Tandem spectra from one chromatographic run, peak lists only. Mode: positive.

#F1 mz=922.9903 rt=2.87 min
    {789.9896, 999}
    {677.9800, 643}
    {565.9654, 364}
    {247.9331, 199}
    {321.9315, 192}
    {453.9512, 145}
    {790.9855, 139}
    {341.9368, 134}
    {319.9351, 131}
    {545.9573, 130}
    {433.9434, 112}
    {657.9828, 112}
    {250.9139, 105}
    {256.9696, 89}
    {245.9392, 81}
    {563.9622, 79}
    {246.9205, 67}
    {921.4414, 64}

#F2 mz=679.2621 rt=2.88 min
    {365.1360, 999}
    {337.1074, 320}
    {366.1393, 220}
    {338.1089, 188}
    {519.0765, 47}
    {505.3280, 45}
    {268.0814, 42}
    {429.0439, 38}
    {161.0620, 37}
    {534.0073, 37}
    {617.9150, 37}
    {644.1049, 37}
    {285.0663, 36}
    {488.0205, 35}
    {543.1436, 35}
    {102.0717, 34}
    {425.2349, 33}
    {590.8201, 33}

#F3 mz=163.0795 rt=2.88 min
    {105.0340, 999}
    {106.0323, 214}
    {155.0251, 157}
    {161.0121, 157}
    {146.9365, 144}

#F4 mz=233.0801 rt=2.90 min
    {233.0779, 999}
    {197.0118, 144}
    {105.0328, 104}
    {202.9876, 61}
    {209.0932, 61}
    {209.0646, 49}
    {152.9427, 46}
    {163.0784, 42}
    {221.1046, 40}
    {181.0401, 37}
    {188.9245, 33}
    {198.9976, 32}

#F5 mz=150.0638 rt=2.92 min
    {105.0332, 999}
    {150.0647, 625}
    {146.0254, 116}
    {98.9930, 112}
    {122.0185, 101}
    {106.0373, 75}
    {144.9835, 75}
    {131.9090, 67}

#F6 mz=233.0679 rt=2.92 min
    {218.0692, 999}
    {201.1203, 836}
    {149.0179, 652}
    {200.1570, 652}
    {129.0539, 632}
    {135.1187, 591}
    {220.0087, 591}
    {77.0390, 550}
    {177.0307, 530}
    {201.0158, 510}
    {209.0612, 489}
    {215.1318, 489}
    {105.0326, 469}
    {153.1334, 469}
    {199.0885, 449}
    {210.1303, 449}
    {111.0429, 428}
    {81.0340, 408}

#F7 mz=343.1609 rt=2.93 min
    {163.0762, 999}
    {105.0339, 383}
    {164.0766, 230}
    {302.0347, 50}
    {245.9877, 46}
    {321.0177, 45}
    {77.0366, 35}
    {203.1363, 34}
    {267.0553, 33}
    {294.9191, 33}
    {173.1064, 31}
    {319.0080, 31}
    {322.0333, 31}
    {253.0673, 30}
    {82.0719, 26}
    {216.9651, 26}
    {294.8816, 25}
    {280.9180, 24}

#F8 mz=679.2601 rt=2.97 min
    {365.1358, 999}
    {337.1048, 848}
    {366.1467, 223}
    {338.1109, 118}
    {337.0005, 72}
    {600.8469, 49}
    {577.2625, 48}
    {516.0267, 44}
    {521.4642, 42}
    {589.9828, 41}
    {657.2686, 41}
    {524.4008, 40}
    {405.0103, 38}
    {562.7700, 38}
    {149.0607, 37}
    {359.1622, 37}
    {592.9146, 37}
    {304.9830, 36}

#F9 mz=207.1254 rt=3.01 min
    {207.1259, 999}
    {148.0879, 426}
    {165.1161, 387}
    {105.0339, 278}
    {204.0513, 214}
    {124.0870, 162}
    {83.0591, 155}
    {195.0672, 143}
    {195.1691, 107}
    {113.8866, 84}
    {149.0525, 80}
    {101.0918, 77}
    {204.0047, 77}
    {107.0839, 75}
    {178.9943, 75}
    {105.0182, 68}
    {135.0840, 68}
    {198.0926, 66}

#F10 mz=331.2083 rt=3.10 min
    {149.0606, 999}
    {331.2074, 317}
    {150.0637, 158}
    {105.0336, 117}
    {329.1923, 69}
    {127.1154, 32}
    {221.0308, 30}
    {181.0451, 25}
    {285.0620, 25}
    {171.1238, 24}
    {329.1641, 24}
    {227.0303, 24}
    {326.9943, 23}
    {232.0824, 22}
    {249.2078, 22}
    {305.0559, 22}
    {124.1155, 21}
    {308.9746, 21}

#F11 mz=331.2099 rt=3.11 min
    {149.0599, 999}
    {331.2064, 349}
    {105.0322, 121}
    {150.0633, 103}
    {329.1911, 103}
    {124.1195, 22}
    {282.0868, 22}
    {144.0947, 20}
    {281.0565, 19}
    {203.1279, 19}
    {196.9529, 18}
    {84.0797, 18}
    {233.0813, 17}
    {252.0642, 16}
    {306.8917, 15}
    {107.0418, 13}
    {285.0704, 13}
    {87.0394, 12}

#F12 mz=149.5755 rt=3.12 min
    {105.0337, 999}
    {95.0586, 90}
    {121.0297, 81}
    {122.0164, 66}
    {104.0108, 57}
    {120.9773, 51}
    {126.9667, 46}
    {106.0344, 37}

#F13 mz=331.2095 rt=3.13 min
    {149.0592, 999}
    {331.2110, 644}
    {329.1913, 113}
    {150.0625, 70}
    {193.0999, 26}
    {277.9023, 20}
    {302.0947, 19}
    {328.8552, 19}
    {314.1936, 17}
    {291.2195, 17}
    {251.0598, 16}
    {302.1951, 16}
    {219.9809, 15}
    {148.8978, 15}
    {231.0250, 15}
    {202.0841, 14}
    {273.1624, 14}
    {151.0926, 13}

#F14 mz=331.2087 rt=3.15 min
    {331.2093, 999}
    {149.0603, 932}
    {329.1962, 59}
    {150.0648, 50}
    {315.1343, 25}
    {105.0336, 25}
    {247.0859, 22}
    {228.0807, 15}
    {263.1247, 14}
    {235.0814, 14}
    {118.9393, 13}
    {221.1308, 13}
    {152.0638, 12}
    {151.0876, 12}
    {159.0651, 12}
    {235.1310, 11}
    {263.9460, 11}
    {301.0593, 10}

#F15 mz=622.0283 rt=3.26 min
    {622.0320, 999}
    {540.0062, 228}
    {365.1395, 135}
    {516.4370, 110}
    {413.9735, 96}
    {385.9676, 91}
    {599.2908, 91}
    {393.0645, 88}
    {337.1028, 82}
    {515.5952, 80}
    {224.9250, 77}
    {215.0233, 74}
    {291.9321, 74}
    {409.1329, 74}
    {219.0881, 71}
    {311.1457, 71}
    {352.9780, 71}
    {105.0152, 69}

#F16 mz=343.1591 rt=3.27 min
    {163.0748, 999}
    {105.0325, 308}
    {164.0818, 101}
    {327.1815, 47}
    {322.0651, 45}
    {253.0997, 41}
    {99.1269, 37}
    {152.1139, 37}
    {216.9742, 37}
    {142.1276, 36}
    {95.0676, 35}
    {215.0220, 34}
    {310.1837, 34}
    {215.0655, 33}
    {120.9891, 29}
    {285.0633, 29}
    {236.9438, 28}
    {294.9594, 27}

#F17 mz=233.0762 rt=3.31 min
    {233.0781, 999}
    {215.0296, 111}
    {217.0771, 88}
    {209.0712, 86}
    {105.0326, 81}
    {216.1440, 79}
    {208.9948, 77}
    {200.1028, 75}
    {213.0658, 71}
    {218.0391, 71}
    {168.9547, 64}
    {172.1419, 64}
    {219.0198, 62}
    {219.1178, 60}
    {216.0278, 58}
    {178.9978, 51}
    {214.9987, 51}
    {149.0250, 47}

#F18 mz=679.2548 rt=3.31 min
    {365.1368, 999}
    {337.1038, 341}
    {366.1398, 160}
    {338.1079, 79}
    {365.0835, 64}
    {367.1413, 64}
    {215.0238, 43}
    {511.4479, 38}
    {339.1159, 36}
    {601.0543, 36}
    {411.1166, 32}
    {292.8638, 31}
    {190.9510, 30}
    {139.0907, 29}
    {390.8405, 29}
    {441.0840, 27}
    {658.3380, 27}
    {374.0889, 26}

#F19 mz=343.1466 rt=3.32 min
    {163.0761, 999}
    {105.0334, 288}
    {164.0790, 141}
    {242.1286, 65}
    {300.0147, 41}
    {283.0635, 37}
    {333.2406, 36}
    {123.0421, 34}
    {214.9936, 33}
    {244.8951, 32}
    {296.0781, 32}
    {165.0407, 31}
    {149.0679, 30}
    {272.0349, 30}
    {180.1074, 29}
    {280.9391, 29}
    {150.0596, 28}
    {197.0921, 26}

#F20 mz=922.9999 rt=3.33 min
    {923.0135, 999}
    {789.9901, 437}
    {677.9745, 360}
    {247.9332, 178}
    {321.9281, 141}
    {565.9613, 131}
    {453.9457, 109}
    {790.9971, 88}
    {545.9595, 76}
    {245.9373, 74}
    {319.9336, 71}
    {657.9630, 71}
    {250.9124, 59}
    {454.9435, 57}
    {451.9487, 53}
    {433.9338, 50}
    {299.9251, 46}
    {339.9363, 44}

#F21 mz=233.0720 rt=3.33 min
    {215.0220, 999}
    {105.0319, 904}
    {218.0445, 571}
    {214.1330, 539}
    {177.0085, 523}
    {209.9431, 396}
    {181.0371, 365}
    {189.9608, 333}
    {197.0063, 317}

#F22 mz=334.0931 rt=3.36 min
    {149.0591, 999}
    {150.0629, 267}
    {334.0966, 98}
    {105.0332, 95}
    {215.0235, 51}
    {148.9364, 38}
    {319.9877, 25}
    {210.0251, 24}
    {151.0703, 22}
    {310.0761, 20}
    {285.0571, 19}
    {321.2106, 19}
    {126.0199, 19}
    {191.1827, 19}
    {197.0052, 17}
    {259.0852, 17}
    {265.0500, 17}
    {315.1135, 16}

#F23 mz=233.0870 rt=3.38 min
    {105.0333, 999}
    {215.0241, 712}
    {209.0654, 620}
    {218.0629, 517}
    {201.0597, 448}
    {128.0133, 413}
    {163.0836, 413}
    {120.0965, 321}
    {167.0195, 276}
    {96.0383, 264}
    {181.0426, 264}
    {220.0433, 230}

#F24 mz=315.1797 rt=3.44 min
    {149.0596, 999}
    {105.0334, 146}
    {150.0621, 140}
    {315.1828, 100}
    {206.9072, 15}
    {106.0368, 13}
    {175.0858, 12}
    {143.0596, 12}
    {152.0673, 10}

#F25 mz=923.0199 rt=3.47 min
    {923.0126, 999}
    {789.9946, 478}
    {677.9792, 253}
    {565.9575, 177}
    {247.9327, 171}
    {321.9268, 135}
    {341.9365, 100}
    {245.9374, 83}
    {299.9271, 58}
    {250.9140, 57}
    {790.9926, 55}
    {433.9471, 51}
    {678.9730, 47}
    {431.9442, 45}
    {339.9345, 45}
    {769.9886, 45}
    {545.9680, 43}
    {655.9775, 43}

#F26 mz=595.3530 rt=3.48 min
    {595.3463, 999}
    {470.2687, 384}
    {345.1855, 316}
    {471.2560, 267}
    {282.1720, 166}
    {166.0918, 156}
    {283.0145, 137}
    {347.0032, 133}
    {346.1891, 130}
    {561.3679, 124}
    {565.2143, 111}
    {577.7459, 111}
    {410.2586, 107}
    {575.1480, 101}
    {285.0133, 98}
    {285.1567, 91}
    {581.0834, 91}
    {489.1499, 88}

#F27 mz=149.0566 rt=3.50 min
    {149.0593, 999}
    {105.0319, 168}
    {106.0416, 36}
    {106.0133, 27}
    {120.0272, 19}
    {122.0161, 17}
    {140.9508, 17}

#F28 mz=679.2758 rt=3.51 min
    {365.1370, 999}
    {337.1044, 484}
    {366.1412, 293}
    {338.1077, 46}
    {469.0620, 46}
    {367.1579, 44}
    {645.9921, 40}
    {487.1295, 39}
    {544.4757, 39}
    {637.5402, 39}
    {496.2308, 36}
    {299.1007, 35}
    {419.8755, 34}
    {147.0776, 33}
    {304.8398, 33}
    {202.1166, 32}
    {330.0964, 32}
    {613.5027, 32}

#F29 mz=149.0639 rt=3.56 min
    {105.0332, 999}
    {126.0437, 77}
    {130.0812, 64}
    {137.0601, 55}

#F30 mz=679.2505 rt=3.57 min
    {365.1349, 999}
    {337.1020, 696}
    {366.1402, 223}
    {367.1430, 72}
    {320.9786, 46}
    {339.0984, 46}
    {338.0855, 44}
    {371.9771, 42}
    {100.0747, 38}
    {606.8287, 38}
    {177.0868, 37}
    {338.1201, 36}
    {616.1866, 36}
    {220.1289, 33}
    {611.4719, 33}
    {285.0269, 32}
    {299.1876, 32}
    {454.8893, 32}

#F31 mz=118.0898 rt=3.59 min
    {118.0858, 999}

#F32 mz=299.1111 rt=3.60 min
    {299.1089, 999}
    {215.0188, 104}
    {233.0875, 86}
    {200.0111, 77}
    {285.9642, 77}
    {148.1255, 71}
    {229.0603, 71}
    {241.1429, 71}
    {274.0695, 65}
    {265.2166, 61}
    {286.0350, 61}
    {240.2323, 55}
    {157.0548, 53}
    {279.0439, 53}
    {171.0279, 49}
    {253.1658, 49}
    {106.0382, 47}
    {256.0529, 47}

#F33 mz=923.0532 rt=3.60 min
    {789.9870, 999}
    {677.9728, 670}
    {321.9287, 414}
    {565.9601, 329}
    {247.9322, 259}
    {790.9978, 214}
    {657.9669, 151}
    {678.9785, 144}
    {339.9375, 136}
    {250.9136, 126}
    {453.9492, 114}
    {431.9525, 113}
    {245.9368, 97}
    {433.9455, 96}
    {563.9578, 89}
    {677.9056, 88}
    {265.9459, 79}
    {454.9380, 78}

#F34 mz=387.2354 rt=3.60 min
    {387.2343, 999}
    {191.0666, 69}
    {209.0438, 60}
    {264.2942, 60}
    {309.0298, 56}
    {369.3478, 56}
    {279.0972, 48}
    {271.0687, 46}
    {102.0888, 44}
    {167.1461, 42}
    {222.9988, 39}
    {299.0649, 39}
    {385.2258, 39}
    {330.8474, 37}
    {339.2062, 37}
    {171.0338, 35}
    {304.9998, 35}
    {328.9140, 35}

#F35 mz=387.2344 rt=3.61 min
    {387.2356, 999}
    {250.0268, 68}
    {328.2249, 39}
    {341.3239, 39}
    {288.7562, 38}
    {352.9773, 38}
    {190.9664, 36}
    {122.9075, 35}
    {285.0665, 35}
    {331.2188, 35}
    {209.0708, 34}
    {243.7370, 34}
    {252.1830, 30}
    {308.0139, 29}
    {385.2847, 29}
    {269.0691, 28}
    {312.0289, 28}
    {89.0624, 27}

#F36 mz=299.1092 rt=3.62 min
    {299.1081, 999}
    {289.1681, 131}
    {91.0569, 118}
    {171.0885, 112}
    {265.2176, 109}
    {281.0295, 93}
    {202.1052, 90}
    {281.2209, 86}
    {209.0670, 80}
    {253.1566, 77}
    {283.1757, 77}
    {142.9864, 74}
    {212.9925, 74}
    {223.0237, 74}
    {253.0526, 74}
    {123.1169, 70}
    {261.2050, 70}
    {268.0959, 70}

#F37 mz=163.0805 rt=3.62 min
    {105.0333, 999}
    {107.0558, 309}
    {148.0555, 291}
    {106.0357, 272}
    {137.0587, 263}
    {145.0694, 254}
    {135.0469, 191}
    {117.0680, 154}

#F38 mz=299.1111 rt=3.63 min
    {299.1097, 999}
    {193.1211, 110}
    {127.0791, 84}
    {258.9241, 81}
    {215.0295, 75}
    {135.0863, 70}
    {297.2261, 70}
    {97.0676, 68}
    {203.8907, 62}
    {230.0817, 59}
    {259.0750, 59}
    {90.9734, 57}
    {174.8770, 55}
    {210.0407, 53}
    {219.0738, 53}
    {99.0358, 51}
    {154.9392, 51}
    {239.0928, 51}

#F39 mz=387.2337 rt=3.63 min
    {387.2334, 999}
    {208.9726, 85}
    {319.0341, 76}
    {275.0225, 72}
    {227.0250, 63}
    {347.9839, 63}
    {109.0659, 58}
    {344.0973, 58}
    {344.2269, 58}
    {190.0370, 56}
    {158.9240, 52}
    {212.8553, 52}
    {274.9664, 52}
    {347.0275, 49}
    {383.3292, 49}
    {225.0502, 47}
    {367.2630, 45}
    {354.1176, 43}

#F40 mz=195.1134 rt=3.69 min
    {195.1143, 999}
    {135.0452, 153}
    {167.0275, 150}
    {155.1558, 134}
    {125.0364, 125}
    {153.0662, 107}
    {137.0522, 101}
    {78.0560, 95}
    {105.0320, 92}
    {136.9185, 92}
    {91.0553, 86}
    {121.0199, 82}
    {171.9606, 82}
    {116.9716, 73}
    {193.0743, 73}
    {89.0603, 70}
    {107.0844, 70}
    {193.1033, 70}

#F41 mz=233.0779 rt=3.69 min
    {233.0771, 999}
    {215.0229, 102}
    {209.0672, 101}
    {218.0755, 88}
    {220.9626, 53}
    {204.9532, 41}
    {105.0256, 37}
    {106.0354, 33}
    {179.0550, 33}
    {197.0099, 30}
    {209.9784, 30}
    {216.0227, 30}
    {207.0501, 28}
    {158.0907, 24}
    {172.9473, 24}
    {209.0325, 24}

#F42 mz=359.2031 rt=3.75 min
    {163.0744, 999}
    {359.1997, 390}
    {164.0763, 105}
    {261.0014, 92}
    {263.0501, 92}
    {165.0919, 76}
    {217.0110, 74}
    {313.0894, 72}
    {253.0169, 67}
    {281.1978, 63}
    {318.0802, 63}
    {312.9719, 58}
    {313.2065, 58}
    {153.1525, 54}
    {232.9927, 52}
    {255.0519, 52}
    {122.1032, 49}
    {201.0451, 49}

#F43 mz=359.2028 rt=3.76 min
    {163.0765, 999}
    {359.2046, 477}
    {105.0336, 238}
    {164.0812, 182}
    {216.0587, 87}
    {255.1721, 75}
    {193.1560, 73}
    {121.0215, 68}
    {172.9069, 66}
    {233.0171, 60}
    {259.0625, 56}
    {323.0732, 54}
    {197.9998, 52}
    {337.0822, 52}
    {121.0664, 50}
    {93.0716, 48}
    {169.1525, 48}
    {171.0317, 46}

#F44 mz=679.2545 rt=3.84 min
    {365.1341, 999}
    {337.1068, 371}
    {366.1384, 277}
    {338.1074, 145}
    {407.0581, 58}
    {483.0963, 53}
    {155.0465, 48}
    {363.1923, 47}
    {198.2073, 40}
    {381.1290, 40}
    {442.7970, 40}
    {595.8413, 40}
    {340.0440, 39}
    {404.8907, 39}
    {588.0777, 39}
    {295.0564, 38}
    {375.2255, 37}
    {498.1344, 34}

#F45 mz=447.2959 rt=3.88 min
    {447.2955, 999}
    {407.0585, 120}
    {445.2181, 79}
    {361.0387, 73}
    {233.9891, 61}
    {268.0033, 59}
    {125.0678, 55}
    {285.0682, 53}
    {323.9074, 53}
    {390.0048, 53}
    {353.6964, 52}
    {190.9604, 50}
    {316.9660, 50}
    {237.0074, 49}
    {243.2257, 49}
    {183.0711, 41}
    {280.9972, 41}
    {288.1584, 38}

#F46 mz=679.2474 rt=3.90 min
    {365.1365, 999}
    {337.1058, 605}
    {338.1064, 178}
    {366.1332, 108}
    {337.0678, 43}
    {603.4846, 41}
    {639.4019, 41}
    {316.1328, 36}
    {343.0107, 35}
    {442.2149, 35}
    {207.0549, 34}
    {480.8661, 34}
    {583.9982, 34}
    {223.0574, 33}
    {235.0256, 32}
    {367.1313, 32}
    {308.8947, 29}
    {377.2616, 29}

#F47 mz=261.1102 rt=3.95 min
    {261.1081, 999}
    {225.1422, 122}
    {215.0314, 73}
    {195.0515, 71}
    {113.0610, 66}
    {155.1432, 66}
    {135.0846, 64}
    {209.1546, 64}
    {242.0134, 64}
    {172.8964, 60}
    {197.0156, 55}
    {167.1463, 49}
    {213.0104, 46}
    {226.0262, 46}
    {248.1708, 40}
    {256.0855, 40}
    {164.9316, 38}
    {254.9147, 35}

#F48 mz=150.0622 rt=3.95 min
    {150.0609, 999}
    {105.0327, 695}
    {131.0682, 190}
    {92.9030, 147}
    {129.9968, 136}
    {89.0592, 130}
    {106.0353, 130}

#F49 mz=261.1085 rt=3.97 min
    {223.0539, 999}
    {249.0430, 904}
    {218.9678, 714}
    {98.9723, 642}
    {203.1783, 642}
    {139.0732, 571}
    {227.1615, 571}
    {239.0330, 571}
    {105.0321, 523}
    {194.9601, 500}
    {139.9846, 452}
    {196.9778, 452}
    {167.9919, 428}

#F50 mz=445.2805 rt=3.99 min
    {445.2802, 999}
    {151.0260, 63}
    {312.1556, 60}
    {297.0800, 54}
    {429.0976, 54}
    {179.0033, 53}
    {97.0626, 51}
    {216.9782, 45}
    {316.7956, 45}
    {402.3688, 45}
    {172.9529, 43}
    {187.1420, 42}
    {215.0224, 40}
    {408.1660, 40}
    {255.9782, 39}
    {279.9666, 39}
    {223.0566, 33}
    {256.9749, 33}

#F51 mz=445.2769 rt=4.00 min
    {445.2759, 999}
    {175.1314, 111}
    {323.0313, 97}
    {355.0766, 87}
    {420.7629, 77}
    {393.0850, 72}
    {340.1559, 68}
    {308.0112, 65}
    {244.9577, 60}
    {347.0015, 60}
    {326.8867, 58}
    {345.2012, 58}
    {383.3018, 58}
    {133.0643, 55}
    {443.2205, 55}
    {153.1308, 53}
    {443.0598, 53}
    {149.0567, 51}

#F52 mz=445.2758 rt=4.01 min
    {445.2759, 999}
    {239.0999, 73}
    {313.0498, 71}
    {277.0229, 58}
    {416.1909, 58}
    {427.2046, 53}
    {172.0228, 50}
    {173.0135, 48}
    {302.1940, 48}
    {381.3517, 48}
    {288.9931, 46}
    {363.0013, 44}
    {117.0910, 41}
    {215.0144, 41}
    {283.0974, 41}
    {292.9622, 41}
    {417.1712, 41}
    {85.0527, 39}

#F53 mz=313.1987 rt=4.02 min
    {149.0597, 999}
    {313.2004, 122}
    {105.0344, 121}
    {150.0627, 30}
    {237.0283, 20}
    {298.0858, 17}
    {148.8567, 16}
    {227.1881, 16}
    {111.0924, 14}
    {176.9957, 14}
    {258.7289, 14}
    {215.0263, 13}
    {311.2156, 13}
    {201.9797, 12}
    {90.9797, 12}
    {181.1586, 12}
    {83.0596, 11}
    {163.1484, 11}

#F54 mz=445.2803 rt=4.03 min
    {445.2793, 999}
    {233.0819, 132}
    {150.0269, 108}
    {397.0549, 105}
    {398.1831, 105}
    {320.1091, 100}
    {402.0952, 100}
    {158.8858, 91}
    {227.0197, 88}
    {409.0490, 88}
    {387.2249, 82}
    {128.9527, 79}
    {193.0133, 79}
    {217.0730, 73}
    {321.0223, 73}
    {247.0833, 70}
    {378.2622, 70}
    {408.8710, 70}

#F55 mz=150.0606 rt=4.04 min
    {105.0344, 999}
    {150.0642, 422}
    {122.0189, 237}
    {115.0324, 142}
    {137.0531, 120}
    {106.0387, 92}
    {107.9260, 92}
    {95.0480, 85}
    {128.0241, 78}
    {93.0333, 71}

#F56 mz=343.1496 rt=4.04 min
    {163.0751, 999}
    {105.0319, 235}
    {164.0782, 169}
    {77.0071, 43}
    {325.0216, 37}
    {184.0737, 36}
    {249.0332, 33}
    {316.0896, 33}
    {326.7426, 32}
    {225.1806, 31}
    {279.0277, 31}
    {172.9516, 30}
    {333.1567, 30}
    {325.2576, 29}
    {295.0381, 27}
    {104.9317, 26}
    {312.0946, 26}
    {85.0653, 25}

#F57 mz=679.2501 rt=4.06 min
    {365.1369, 999}
    {337.1080, 527}
    {366.1400, 101}
    {338.1046, 76}
    {339.1143, 67}
    {292.0338, 41}
    {105.0305, 37}
    {639.0096, 37}
    {270.9315, 36}
    {303.9742, 35}
    {361.1541, 35}
    {504.5494, 34}
    {192.1205, 32}
    {337.2128, 32}
    {262.0802, 30}
    {416.9303, 30}
    {554.5311, 30}
    {246.0150, 29}

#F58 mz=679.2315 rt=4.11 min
    {365.1371, 999}
    {337.1030, 385}
    {366.1389, 225}
    {338.1070, 77}
    {365.0638, 41}
    {367.1402, 41}
    {394.8722, 26}
    {506.2227, 26}
    {307.8813, 25}
    {424.4271, 25}
    {624.0540, 25}
    {456.4631, 24}
    {676.9279, 24}
    {148.9765, 23}
    {259.9485, 23}
    {286.0264, 23}
    {537.1473, 23}
    {373.0218, 22}

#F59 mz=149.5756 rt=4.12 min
    {105.0330, 999}
    {89.0619, 195}
    {121.1155, 164}
    {96.0882, 153}
    {139.0714, 132}
    {106.0339, 127}
    {126.0432, 127}
    {80.9458, 116}
    {110.0047, 95}

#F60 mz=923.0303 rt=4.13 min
    {789.9923, 999}
    {677.9788, 708}
    {247.9320, 278}
    {321.9286, 263}
    {453.9469, 214}
    {565.9580, 200}
    {545.9580, 182}
    {678.9814, 182}
    {341.9343, 148}
    {657.9666, 144}
    {319.9327, 135}
    {566.9464, 123}
    {790.9902, 121}
    {245.9380, 105}
    {454.9344, 96}
    {250.9138, 95}
    {256.9651, 91}
    {655.9747, 91}

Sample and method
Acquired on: maXis
Sample: run type: blank
Data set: Danone fermentation study
